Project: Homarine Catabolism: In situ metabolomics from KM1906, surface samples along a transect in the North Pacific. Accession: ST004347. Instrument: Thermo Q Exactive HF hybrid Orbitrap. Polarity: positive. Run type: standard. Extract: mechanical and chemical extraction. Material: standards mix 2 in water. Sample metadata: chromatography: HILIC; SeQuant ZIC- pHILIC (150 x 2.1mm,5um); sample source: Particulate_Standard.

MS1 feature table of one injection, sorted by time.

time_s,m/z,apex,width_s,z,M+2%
5,73.078,1.5e5,4,-,-
5,164.971,1.2e5,5,-,-
6,122.097,1.2e5,5,-,-
6,89.073,1.1e5,5,-,-
6,62.983,1.1e5,5,-,-
8,289.249,1.5e5,80,-,-
8,255.044,6.9e4,6,-,-
8,133.134,4.9e4,6,-,-
8,499.189,4.4e4,10,-,-
9,257.153,8.0e4,35,-,-
9,423.157,5.4e4,5,-,-
9,157.170,4.3e4,23,-,-
9,154.119,4.0e4,4,-,-
9,136.112,2.9e4,53,-,-
9,344.316,2.6e4,34,-,-
9,117.960,2.6e4,10,-,-
9,434.162,2.3e4,6,-,-
9,363.088,1.1e5,12,-,-
9,436.343,9.3e4,121,1,-
9,365.104,7.4e4,7,-,-
9,270.148,6.3e4,6,-,-
9,397.166,6.1e4,6,-,-
9,410.162,5.9e4,6,-,-
9,312.229,5.8e4,74,-,-
9,384.359,4.3e4,126,-,-
9,227.372,4.1e4,9,-,-
9,208.191,3.5e4,12,-,-
9,452.173,2.3e4,4,-,-
10,369.135,1.0e5,6,-,-
10,149.014,8.7e4,62,-,-
10,408.146,7.2e4,7,-,-
10,354.099,7.2e4,10,-,-
10,151.012,5.1e4,21,-,-
10,122.060,4.6e4,27,-,-
10,210.029,4.6e4,11,-,-
10,382.130,4.3e4,21,-,-
10,419.316,3.0e4,9,-,-
10,228.123,2.8e4,39,-,-
10,185.154,2.7e4,21,-,-
10,377.244,2.2e4,11,-,-
10,213.064,2.1e4,32,-,-
11,432.388,5.2e4,17,-,-
11,324.217,4.7e4,81,-,-
11,452.296,3.7e4,19,-,-
11,399.395,3.7e4,9,-,-
11,127.076,2.8e4,58,-,-
11,246.243,2.7e4,77,-,-
11,106.066,2.5e4,23,-,-
11,199.049,2.4e4,75,-,-
11,154.123,2.3e4,52,-,-
12,592.460,2.5e4,39,-,-
12,126.092,2.4e4,77,-,-
13,709.516,4.3e4,73,-,-
13,212.024,2.3e4,32,-,-
14,431.385,1.5e5,98,-,-
14,358.201,1.1e5,120,-,-
14,464.374,5.4e4,17,-,-
14,273.254,5.0e4,114,-,-
14,428.276,3.3e4,56,-,-
14,140.986,2.1e4,7,-,-
15,141.113,8.8e4,14,-,-
15,388.212,7.7e4,76,-,-
15,184.038,3.1e4,58,-,-
15,158.097,2.5e4,78,-,-
15,453.369,2.3e4,48,-,-
15,117.103,2.3e4,42,-,-
16,88.113,1.5e5,78,-,-
16,286.117,1.5e5,51,-,-
16,302.306,2.7e4,79,-,-
16,150.091,2.5e4,75,-,-
16,167.987,2.4e4,74,-,-
16,172.153,2.2e4,13,-,-
16,350.327,2.2e4,5,-,-
16,88.051,2.1e4,12,-,-
17,493.328,3.3e4,83,-,-
18,258.279,2.3e4,17,-,-
19,369.429,2.5e4,58,-,-
19,290.252,2.4e4,44,-,-
20,358.234,3.7e4,31,-,-
20,338.056,2.4e4,47,-,-
22,166.966,3.2e4,22,-,-
22,340.348,2.2e4,17,-,-
22,170.154,2.2e4,17,-,-
23,147.081,3.0e4,77,-,-
23,109.065,2.3e4,6,-,-
23,180.102,2.8e4,24,-,-
24,275.233,2.2e4,18,-,-
25,73.065,5.1e4,88,-,-
25,149.117,3.6e4,50,-,-
25,166.050,2.9e4,21,-,-
26,243.055,3.1e4,62,-,-
27,359.205,2.9e4,83,-,-
27,138.066,2.2e4,69,-,-
27,135.076,2.1e4,9,-,-
28,708.512,6.3e4,85,-,-
28,255.075,3.2e4,52,-,-
28,183.010,2.3e4,50,-,-
31,60.058,3.0e4,11,-,-
31,169.122,2.1e4,31,-,-
32,170.154,2.3e4,61,-,-
33,384.978,2.7e4,14,-,-
34,107.061,2.5e4,32,-,-
34,170.997,2.1e4,17,-,-
36,241.059,8.1e4,93,-,-
36,208.170,3.6e4,73,-,-
37,144.077,3.5e4,40,-,-
37,344.299,2.2e4,77,-,-
38,185.173,3.4e4,86,-,-
38,275.277,2.3e4,76,-,-
39,104.037,2.5e4,48,-,-
39,60.058,2.4e4,7,-,-
39,286.213,4.0e4,75,-,-
39,342.107,4.0e4,56,-,-
39,334.310,2.2e4,37,-,-
42,93.045,2.7e4,84,-,-
42,139.112,2.5e4,60,-,-
44,100.040,2.2e4,52,-,-
48,202.964,2.1e4,13,-,-
50,243.207,2.7e4,86,-,-
50,394.353,2.2e4,74,-,-
52,313.176,2.9e4,87,-,-
53,193.134,2.2e4,81,-,-
55,222.950,2.4e4,36,-,-
56,60.058,2.4e4,9,-,-
58,95.061,1.3e5,105,-,-
58,107.061,4.9e4,8,-,-
58,536.166,3.1e4,82,-,-
58,233.915,2.8e4,52,-,-
58,356.280,2.3e4,37,-,-
58,157.122,2.2e4,43,-,-
59,212.074,1.3e5,19,-,-
59,97.040,6.3e4,33,-,-
59,96.045,5.8e4,18,-,-
59,96.056,5.1e4,11,-,-
59,85.051,4.7e4,6,-,-
59,120.056,3.3e4,15,-,-
59,84.056,3.0e4,18,-,-
59,148.112,2.9e4,82,-,-
59,181.122,2.6e4,82,-,-
59,304.248,2.5e4,77,-,-
59,106.066,2.3e4,10,-,-
59,191.164,2.3e4,32,-,-
59,185.117,2.3e4,51,-,-
59,137.057,2.2e4,7,-,-
59,126.066,2.2e4,63,-,-
59,271.167,2.2e4,10,-,-
59,424.363,2.2e4,38,-,-
60,123.056,3.4e4,16,-,-
60,199.054,2.6e4,31,-,-
60,474.894,2.4e4,72,-,-
61,70.041,2.6e4,19,-,-
61,262.238,2.5e4,49,-,-
61,150.128,2.5e4,30,-,-
61,101.080,2.4e4,20,-,-
61,330.264,2.2e4,68,-,-
61,153.127,2.1e4,50,-,-
61,124.112,2.1e4,42,-,-
62,357.968,2.4e4,65,-,-
62,111.067,2.4e4,13,-,-
62,103.095,2.2e4,21,-,-
63,60.058,2.7e4,7,-,-
63,261.243,2.5e4,31,-,-
64,398.994,3.4e4,65,-,-
64,75.094,2.1e4,7,-,-
65,294.206,3.8e4,40,-,-
65,170.118,2.9e4,95,-,-
65,65.027,2.2e4,68,-,-
65,126.075,2.2e4,35,-,-
66,117.103,3.0e4,37,-,-
66,186.185,2.6e4,79,-,-
66,284.295,2.4e4,81,-,-
66,338.056,2.3e4,28,-,-
66,113.060,2.2e4,27,-,-
66,220.170,2.2e4,12,-,-
67,93.022,1.4e5,168,-,-
67,313.996,2.1e4,28,-,-
68,200.968,4.3e4,124,-,-
68,592.460,3.1e4,24,-,-
68,229.199,2.8e4,84,-,-
69,106.053,3.7e4,84,-,-
69,230.916,2.7e4,22,-,-
69,136.112,2.6e4,27,-,-
69,208.021,2.3e4,37,-,-
69,214.180,2.2e4,36,-,-
69,180.102,2.2e4,46,-,-
69,203.184,2.1e4,67,-,-
70,214.984,5.4e4,109,-,-
70,103.956,2.3e4,38,-,-
71,314.147,3.1e4,86,-,-
72,208.935,4.3e4,88,-,-
72,142.004,2.2e4,36,-,-
73,244.264,3.3e4,64,-,-
73,60.058,2.5e4,9,-,-
73,179.064,2.2e4,54,-,-
74,103.087,3.1e4,90,-,-
74,160.023,2.4e4,61,-,-
74,170.997,2.1e4,6,-,-
75,91.051,3.8e4,88,-,-
75,154.123,2.3e4,25,-,-
75,453.369,2.2e4,27,-,-
76,116.053,2.1e4,48,-,-
77,425.267,3.0e4,55,-,-
78,396.916,3.4e4,66,-,-
78,399.109,2.2e4,60,-,-
78,213.114,2.1e4,21,-,-
79,339.088,2.5e4,59,-,-
79,172.153,2.3e4,66,-,-
79,245.194,3.0e4,81,-,-
81,227.212,3.8e4,101,-,-
81,366.373,2.3e4,66,-,-
81,226.211,2.1e4,42,-,-
82,60.058,2.4e4,7,-,-
83,335.011,1.1e5,7,-,-
83,391.074,2.9e4,6,-,-
85,494.207,7.4e4,10,-,-
85,654.332,3.7e4,7,-,-
85,332.186,2.8e4,70,-,-
85,216.979,2.7e4,75,-,-
86,682.364,4.6e4,7,-,-
86,635.300,3.0e4,5,-,-
86,554.176,2.6e4,6,-,-
87,466.176,1.3e5,10,1,-
87,721.365,5.1e4,8,-,-
87,261.121,4.3e4,67,-,-
87,449.149,2.8e4,9,-,-
87,228.232,2.8e4,80,-,-
87,496.349,2.7e4,5,-,-
87,517.239,2.2e4,5,-,-
87,584.401,2.2e4,5,-,-
87,183.018,2.1e4,53,-,-
88,676.308,9.2e4,9,1,-
88,634.297,4.3e4,7,-,-
88,533.234,4.2e4,9,-,-
88,561.229,4.2e4,8,-,-
88,369.429,2.1e4,11,-,-
89,265.954,6.9e4,5,-,-
89,267.952,6.1e4,7,-,-
89,550.297,6.1e4,10,1,-
89,573.229,6.0e4,9,-,-
89,564.276,5.9e4,9,1,-
89,618.287,5.8e4,7,1,-
89,545.234,5.2e4,10,-,-
89,624.297,4.0e4,8,-,-
89,605.303,3.5e4,11,-,-
89,430.192,3.4e4,7,-,-
89,506.208,3.1e4,7,-,-
90,608.302,9.8e4,11,1,-
90,307.108,7.5e4,8,-,-
90,563.245,5.7e4,11,-,-
90,369.200,5.3e4,8,-,-
90,440.286,4.1e4,4,-,-
90,680.481,3.5e4,71,-,-
90,548.182,3.2e4,8,-,-
90,546.238,3.1e4,7,-,-
90,64.017,2.6e4,41,-,-
90,104.037,2.5e4,36,-,-
90,663.454,2.5e4,31,-,-
91,174.091,5.1e4,14,-,-
91,155.070,3.1e4,5,-,-
92,377.184,6.8e4,17,-,-
92,145.986,3.4e4,42,-,-
92,302.137,3.2e4,9,-,-
92,484.312,3.1e4,10,-,-
93,261.134,8.1e4,9,-,-
93,461.198,5.4e4,12,-,-
93,350.218,3.4e4,5,-,-
93,389.113,2.7e4,13,-,-
94,435.218,1.5e5,14,1,-
94,380.192,1.5e5,7,-,-
94,247.123,1.0e5,10,-,-
94,291.180,8.3e4,8,-,-
94,336.238,7.3e4,10,-,-
94,422.265,6.8e4,9,-,-
94,279.159,5.8e4,91,-,-
94,363.165,5.7e4,6,-,-
94,223.108,4.1e4,7,-,-
94,491.281,2.9e4,11,-,-
94,312.041,2.8e4,24,-,-
94,564.248,2.2e4,8,-,-
95,222.170,1.3e5,8,-,-
95,300.217,7.1e4,9,-,-
95,476.245,7.0e4,14,-,-
95,254.137,5.6e4,6,-,-
95,348.202,4.8e4,15,-,-
95,366.213,4.6e4,8,-,-
95,394.208,4.3e4,8,-,-
95,449.236,4.2e4,11,-,-
95,392.176,3.3e4,9,-,-
96,301.134,1.5e5,12,-,-
96,277.155,1.1e5,9,-,-
96,421.239,1.0e5,13,1,-
96,445.234,1.0e5,11,1,-
96,324.202,9.5e4,9,-,-
96,202.086,8.8e4,12,-,-
96,336.166,8.8e4,9,-,-
96,191.118,8.0e4,12,-,-
96,392.197,7.8e4,12,-,-
96,416.176,7.0e4,20,-,-
96,255.159,5.8e4,6,-,-
96,283.118,5.4e4,13,-,-
96,378.177,4.0e4,6,-,-
96,460.270,3.9e4,18,-,-
96,272.186,3.5e4,4,-,-
96,123.117,3.4e4,12,-,-
96,463.185,3.0e4,7,-,-
96,167.107,3.0e4,63,-,-
96,227.201,2.9e4,62,-,-
96,366.249,2.9e4,14,-,-
96,340.176,2.8e4,7,-,-
96,421.140,2.7e4,12,-,-
96,340.349,2.6e4,63,-,-
97,316.212,1.6e5,12,-,-
97,319.144,1.4e5,11,1,-
97,292.175,1.4e5,15,-,-
97,420.171,1.2e5,17,1,-
97,85.065,9.2e4,13,-,-
97,347.139,7.0e4,11,-,-
97,105.070,5.9e4,13,-,-
97,129.091,5.7e4,18,-,-
97,160.076,4.7e4,25,-,-
97,212.165,3.9e4,90,-,-
97,361.119,3.7e4,17,-,-
98,448.233,1.4e5,12,-,-
98,262.129,1.1e5,8,-,-
98,109.102,5.5e4,40,-,-
98,201.112,4.3e4,5,-,-
98,209.154,3.9e4,51,-,-
98,290.160,3.7e4,7,-,-
98,302.196,3.1e4,8,-,-
98,195.138,2.9e4,9,-,-
98,336.228,2.7e4,7,-,-
98,333.124,1.4e5,13,-,-
98,183.078,1.2e5,8,-,-
98,98.985,1.1e5,10,-,-
98,462.182,9.9e4,13,-,-
98,432.171,8.8e4,17,-,-
98,187.097,8.3e4,9,-,-
98,115.039,8.2e4,7,-,-
98,204.123,8.0e4,9,-,-
98,438.260,7.2e4,10,-,-
98,206.102,6.2e4,7,-,-
98,113.060,5.7e4,9,-,-
98,111.081,5.0e4,24,-,-
98,346.223,4.8e4,21,-,-
98,465.229,4.0e4,13,-,-
98,247.181,3.9e4,5,-,-
98,304.176,3.8e4,8,-,-
98,202.144,3.6e4,19,-,-
98,422.182,3.6e4,6,-,-
98,344.207,3.4e4,4,-,-
98,477.248,2.5e4,10,-,-
99,262.218,3.8e4,5,-,-
99,131.086,3.7e4,7,-,-
99,181.122,3.0e4,7,-,-
100,362.223,1.3e5,9,-,-
100,266.243,1.2e5,9,-,-
100,408.192,6.7e4,16,-,-
100,290.196,4.4e4,13,-,-
100,171.154,3.5e4,5,-,-
100,231.123,3.1e4,20,-,-
101,119.071,1.5e5,5,-,-
101,175.179,1.3e5,9,-,-
101,250.165,1.2e5,6,-,-
101,266.160,1.1e5,14,-,-
101,306.191,1.0e5,12,-,-
101,495.240,8.6e4,18,1,-
101,279.094,8.0e4,13,-,-
101,285.140,7.8e4,14,-,-
101,218.139,5.7e4,10,-,-
101,275.139,5.5e4,7,-,-
101,169.086,5.4e4,9,-,-
101,191.111,4.9e4,11,-,-
101,232.155,4.8e4,16,-,-
101,331.108,4.3e4,14,-,-
101,330.191,4.1e4,5,-,-
101,244.155,4.0e4,5,-,-
101,211.097,3.7e4,11,-,-
101,318.192,3.5e4,8,-,-
101,171.102,3.5e4,10,-,-
101,198.128,3.3e4,32,-,-
101,320.207,3.0e4,8,-,-
101,186.185,2.8e4,7,-,-
101,352.223,2.7e4,6,-,-
102,260.127,1.3e5,21,-,-
102,89.060,1.1e5,8,-,-
102,322.150,8.5e4,10,-,-
102,107.071,8.1e4,16,-,-
102,71.050,7.0e4,20,-,-
102,201.076,6.9e4,9,-,-
102,271.115,6.4e4,5,-,-
102,174.113,4.9e4,18,-,-
102,297.095,4.7e4,18,-,-
102,235.913,3.0e4,23,-,-
102,148.097,2.8e4,7,-,-
103,102.055,1.5e5,8,-,-
103,101.024,1.4e5,7,-,-
103,165.195,1.2e5,7,-,-
103,103.039,1.1e5,6,-,-
103,180.159,1.1e5,12,-,-
103,391.129,1.0e5,13,-,-
